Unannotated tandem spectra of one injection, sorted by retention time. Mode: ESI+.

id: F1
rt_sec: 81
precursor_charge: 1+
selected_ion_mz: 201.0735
mass_to_charge: [201.073, 177.957, 155.974, 142.915, 137.964, 137.096, 128.950, 114.055, 113.060, 96.938, 95.086, 95.049, 91.054, 86.096, 81.070, 70.065, 69.070, 60.045, 57.070, 55.935]
RelativeIntensity: [100, 11, 11, 4, 4, 5, 6, 10, 5, 5, 5, 8, 5, 11, 5, 5, 5, 5, 6, 5]

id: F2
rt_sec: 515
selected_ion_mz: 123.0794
mass_to_charge: [123.080, 106.074, 83.060, 82.053, 81.070, 60.977]
RelativeIntensity: [100, 4, 7, 12, 4, 3]

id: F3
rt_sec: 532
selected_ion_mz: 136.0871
mass_to_charge: [136.086, 91.054]
RelativeIntensity: [24, 100]

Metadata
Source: Mus musculus
Mass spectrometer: Q Exactive
Study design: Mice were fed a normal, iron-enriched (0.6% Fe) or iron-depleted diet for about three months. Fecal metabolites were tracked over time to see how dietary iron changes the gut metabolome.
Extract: methanol-water (4:1)
Method: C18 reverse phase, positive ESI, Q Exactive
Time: day 61
Treatment: normal chow diet (control)
Material: feces
Health: healthy
Title: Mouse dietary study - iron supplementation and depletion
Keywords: Dietary study, iron, metals
